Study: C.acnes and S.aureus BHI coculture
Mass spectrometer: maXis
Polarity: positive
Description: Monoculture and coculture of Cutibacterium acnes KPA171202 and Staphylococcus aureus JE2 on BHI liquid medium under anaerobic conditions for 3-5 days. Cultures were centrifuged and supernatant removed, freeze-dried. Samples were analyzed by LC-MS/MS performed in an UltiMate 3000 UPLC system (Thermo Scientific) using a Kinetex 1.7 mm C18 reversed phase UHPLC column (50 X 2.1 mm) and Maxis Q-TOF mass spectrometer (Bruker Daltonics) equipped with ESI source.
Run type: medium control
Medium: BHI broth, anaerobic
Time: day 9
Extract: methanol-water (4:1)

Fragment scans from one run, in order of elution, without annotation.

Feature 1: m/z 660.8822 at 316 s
583.3223;35 455.2638;16 395.2643;16 345.1838;17 344.1807;100 296.1963;35 229.1170;15 227.1018;45 199.1070;23 197.1271;24

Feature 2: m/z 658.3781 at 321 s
584.3267;8 583.3248;30 472.2932;8 455.2642;19 427.2707;8 342.1814;24 246.1160;16 245.1132;100 227.1012;7 211.1430;7

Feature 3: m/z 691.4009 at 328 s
583.3229;41 478.2646;55 421.2444;35 393.2489;32 385.2437;19 344.1814;60 342.1808;19 272.1599;58 227.1017;29 215.1383;100

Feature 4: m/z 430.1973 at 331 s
430.1983;14 380.6654;15 340.1498;18 225.1237;42 205.0808;59 198.1294;15 197.1275;100 187.0708;19 170.0426;23 159.0748;9

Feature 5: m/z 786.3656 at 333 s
558.2220;8 512.2711;11 487.1850;18 344.1855;6 284.1241;23 245.1171;14 230.1588;19 229.1536;100 213.0867;52 183.1486;10

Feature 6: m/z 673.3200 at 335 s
267.1322;24 245.1305;16 244.1287;100 229.1535;7 227.1011;10 147.0759;16

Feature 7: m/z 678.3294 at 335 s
647.3027;11 534.2203;25 440.2519;19 270.1064;8 244.1274;10 230.1574;15 229.1537;100 212.1018;18 199.0691;24 185.0928;9

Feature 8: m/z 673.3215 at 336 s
267.1334;34 245.1324;12 244.1283;100 229.1533;6 227.1037;6 147.0756;16

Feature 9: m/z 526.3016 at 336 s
522.3041;15 395.2296;21 267.1322;18 245.1135;15 236.1380;13 229.1543;100 227.1563;12 215.1380;38 197.1269;15 171.0912;19

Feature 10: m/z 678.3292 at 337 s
647.3023;19 534.2209;19 516.1995;14 440.2453;15 270.1096;17 245.1288;21 244.1295;39 229.1548;100 212.1038;21 199.0697;25

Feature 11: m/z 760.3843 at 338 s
760.3832;100 661.3228;16 603.3481;13 504.2826;8 344.1807;15 244.1289;9 229.1550;13 217.1330;10 215.1407;6 201.1231;6

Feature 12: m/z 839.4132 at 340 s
643.3236;48 583.3210;23 397.2076;55 369.2171;32 284.1237;100 245.1135;34 244.1305;26 230.1110;22 229.1507;32 120.0811;25

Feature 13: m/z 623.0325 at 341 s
623.0311;100 558.0169;32 541.0083;13 540.0059;90 477.9897;35 475.9928;20 455.9883;17 415.9716;12 413.9767;12 393.9696;20

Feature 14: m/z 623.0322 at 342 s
623.0317;93 558.0160;30 540.0059;100 477.9897;36 475.9933;22 455.9874;20 415.9722;14 413.9755;13 393.9702;23 331.9537;12

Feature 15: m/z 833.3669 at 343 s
423.1895;8 412.1935;9 411.1863;41 383.1916;20 340.1506;41 261.1237;11 260.1238;100 197.1266;6 185.0923;10 136.0770;10

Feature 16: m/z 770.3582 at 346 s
443.1857;9 442.1833;28 414.1895;5 329.1832;6 329.0980;42 231.1145;20 230.1123;100 229.1561;7 213.0880;8 203.1001;7

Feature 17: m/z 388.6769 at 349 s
341.1535;9 340.1504;56 225.1226;52 204.1063;7 203.1023;100 198.1307;8 197.1279;94 185.0907;11 137.0780;7 136.0752;75

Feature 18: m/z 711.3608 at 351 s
709.3125;74 698.3857;18 673.3360;21 617.3260;14 534.2169;17 428.2139;100 331.1631;29 323.1691;23 230.1122;16 229.1538;47

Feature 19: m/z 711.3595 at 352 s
709.3163;62 673.3389;23 440.2483;16 429.2181;20 428.2128;100 331.1588;23 323.1701;19 278.1468;13 230.1134;24 229.1528;70

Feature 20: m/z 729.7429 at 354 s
638.3478;19 583.3240;41 455.2603;30 344.1817;100 342.1804;20 244.1277;36 230.1139;24 229.1197;37 227.0996;38 201.1223;23

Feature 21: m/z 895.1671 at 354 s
725.4005;20 638.3464;23 583.3260;50 345.1859;21 344.1807;100 342.1815;20 245.1139;69 244.1279;16 229.1557;36 227.1012;30

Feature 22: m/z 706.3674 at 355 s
609.3383;15 594.3257;17 574.2864;11 411.2215;37 383.2272;26 365.2166;24 337.2228;30 312.1555;16 231.1152;16 230.1126;100

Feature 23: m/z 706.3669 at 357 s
609.3402;14 594.3250;19 574.2849;9 411.2227;37 383.2272;19 365.2179;23 337.2225;27 231.1189;8 230.1128;100 229.1543;9

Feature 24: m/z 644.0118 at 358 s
532.2405;100 462.2337;21 435.1863;19 349.1494;34 266.1151;18 245.1181;20 244.1280;23 227.1017;17 226.1180;30 215.1363;18

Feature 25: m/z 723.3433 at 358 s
647.3055;6 535.2216;6 534.2167;22 441.2520;9 440.2505;27 360.1410;12 289.1021;13 230.1581;15 229.1542;100 212.1022;25

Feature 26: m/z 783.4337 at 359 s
588.2954;15 584.3344;11 583.3268;19 345.1842;14 344.1832;100 296.1679;11 245.1319;12 229.1535;14 227.1030;26 215.1382;13

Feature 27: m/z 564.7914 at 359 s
344.1835;16 342.1785;17 337.2241;29 245.1318;16 230.1116;100 229.1532;22 217.1353;16 213.0869;16 183.1495;15 136.0754;22

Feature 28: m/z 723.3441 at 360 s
647.3006;7 534.2226;16 441.2543;9 440.2468;22 360.1408;15 289.1039;23 230.1559;14 229.1541;100 212.1027;28 146.0801;6

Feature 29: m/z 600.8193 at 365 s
411.2221;26 384.2327;20 383.2277;100 312.1529;15 286.1771;15 275.1155;16 247.1179;16 245.1297;19 229.1540;87 155.0810;17

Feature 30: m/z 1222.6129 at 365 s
1222.6134;100 715.2909;6 628.3515;6 583.3234;5 441.2531;4 440.2510;8 411.2263;5 383.2254;15 212.1028;5 152.0567;5

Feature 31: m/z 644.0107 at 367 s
644.0114;50 583.3220;63 455.2623;31 344.1818;100 342.1798;38 247.1283;19 229.1544;33 229.1170;28 227.1015;90 199.1070;33

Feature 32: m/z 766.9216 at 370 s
607.3432;34 584.3307;23 583.3223;61 509.2802;30 508.2741;91 409.2090;80 381.2126;39 344.1820;100 229.1543;25 227.1045;29

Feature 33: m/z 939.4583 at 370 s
939.4558;100 826.3718;9 583.3292;8 383.2289;9 344.1814;7 245.1103;22 229.1552;11 227.1046;7 226.1150;8 197.1287;6

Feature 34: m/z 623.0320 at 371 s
623.0318;93 558.0170;33 541.0102;12 540.0059;100 477.9892;35 475.9922;22 455.9861;19 415.9725;15 413.9765;13 393.9697;20

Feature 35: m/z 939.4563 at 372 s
939.4650;100 827.4185;10 583.3414;10 455.2665;10 440.2583;10 405.2105;14 245.1103;48 244.1303;29 229.1564;27 199.1117;10

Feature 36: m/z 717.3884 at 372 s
583.3226;33 509.2812;13 508.2773;36 410.2107;14 409.2078;39 381.2133;16 332.1473;12 246.1190;15 245.1134;100 169.1333;19

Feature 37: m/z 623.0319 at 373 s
623.0314;97 558.0162;34 541.0091;13 540.0051;100 477.9880;38 475.9921;22 455.9869;20 415.9722;16 413.9764;15 393.9713;23

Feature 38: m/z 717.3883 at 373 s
607.3452;13 583.3215;39 509.2793;16 508.2766;34 455.2628;13 409.2068;47 381.2148;13 246.1156;12 245.1129;100 169.1323;12

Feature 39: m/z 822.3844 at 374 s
534.2231;14 487.1840;19 440.2496;53 344.1805;16 284.1244;35 230.1567;23 230.1113;14 229.1529;100 213.0883;24 212.1017;17

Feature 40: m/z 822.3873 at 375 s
534.2192;24 491.1775;28 487.1885;13 473.1659;14 441.2553;15 440.2506;49 344.1826;14 229.1531;100 215.1370;22 213.0856;17

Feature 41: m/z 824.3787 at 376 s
562.2125;29 534.2191;21 492.1778;22 491.1748;58 473.1637;17 440.2486;59 275.1010;14 229.1539;100 217.0816;15 212.1026;17

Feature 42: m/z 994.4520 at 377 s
994.4604;22 620.2693;22 619.2706;37 506.1968;32 376.1863;100 359.1180;38 262.1264;25 261.1237;64 233.1294;23 229.1521;24

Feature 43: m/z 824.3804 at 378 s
647.3000;25 562.2162;40 534.2210;36 492.1811;17 491.1787;73 473.1681;24 440.2494;68 376.1505;16 229.1548;100 217.0805;15

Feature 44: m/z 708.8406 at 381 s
647.2924;10 534.2192;22 440.2508;27 332.1586;10 330.1284;20 259.0921;15 241.0831;39 230.1555;9 229.1544;100 212.1027;28

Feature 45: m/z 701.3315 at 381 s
534.2154;16 440.2491;23 316.1129;16 288.1183;15 245.0747;23 244.1325;13 230.1570;15 229.1537;100 227.0682;14 212.1015;34

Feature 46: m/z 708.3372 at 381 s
647.3076;18 534.2150;18 441.2520;11 440.2491;21 330.1295;38 259.0964;22 241.0811;56 230.1532;15 229.1534;100 212.1020;18

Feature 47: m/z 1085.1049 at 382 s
1032.6141;13 927.4968;16 926.4955;28 848.4534;13 638.3502;16 583.3244;23 472.2451;14 345.1821;32 344.1815;100 227.1035;17

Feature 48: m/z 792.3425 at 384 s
572.2327;16 410.1768;11 409.1711;43 406.1908;32 366.1727;12 344.1813;11 338.1414;12 223.1067;11 203.1024;100 136.0762;14

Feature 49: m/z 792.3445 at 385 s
409.1711;14 407.1971;28 406.1951;100 338.1340;7 308.1313;6 307.1245;16 229.1564;7 204.1065;4 203.1007;17

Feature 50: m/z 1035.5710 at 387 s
1032.6038;16 848.4525;9 828.4300;17 827.4219;39 638.3511;21 584.3296;13 583.3185;40 373.1669;10 246.1194;23 245.1145;100

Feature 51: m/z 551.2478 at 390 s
551.2484;100 533.2415;31 439.1615;20 438.1630;67 420.1503;37 341.1122;14 305.0887;16 279.1108;14 251.1369;26 230.1138;12

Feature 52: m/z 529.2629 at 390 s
283.1089;26 256.1169;18 255.1128;100 229.1552;14 228.1215;16 227.1182;100 130.0659;5

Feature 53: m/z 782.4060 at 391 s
782.4077;100 737.3932;7 655.3648;4 654.3456;20 551.2426;4 511.2836;5 344.1811;5 245.1122;4 244.1272;4 229.1508;5

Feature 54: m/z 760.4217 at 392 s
517.3033;17 419.2326;11 418.2286;24 344.1854;12 321.1773;33 293.1851;50 265.1961;9 245.1308;25 244.1286;100 147.0758;16

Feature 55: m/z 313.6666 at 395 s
301.1300;13 274.1377;11 273.1339;100 267.1570;16 266.1503;10 252.1052;9 206.0565;29 205.0728;11 178.0601;10 116.0714;10

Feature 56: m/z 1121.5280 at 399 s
1121.5270;100 1105.4913;6 1104.5109;12 926.4854;6 596.3414;3 595.3160;4 594.3220;6 245.1129;4 230.1143;6 204.0849;3

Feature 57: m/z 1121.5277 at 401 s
1121.5243;100 1105.4958;11 926.5236;11 926.4739;9 596.3212;7 595.3316;10 583.3215;10 568.1829;8 359.1596;8 344.1712;8

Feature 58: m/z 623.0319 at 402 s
623.0328;95 558.0173;34 541.0086;11 540.0071;100 477.9904;36 475.9952;22 455.9888;19 415.9731;13 413.9776;16 393.9714;24

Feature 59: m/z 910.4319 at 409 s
910.4323;100 799.3666;2 798.3611;5 797.3472;6 440.2474;2 383.2436;2 236.1371;2 229.1593;5 227.1083;2 169.1328;2

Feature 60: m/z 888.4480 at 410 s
506.2308;7 384.2297;25 383.2283;100 360.1604;10 359.1611;28 337.2189;5 331.1711;5 286.1773;19 229.1548;48 155.0791;10
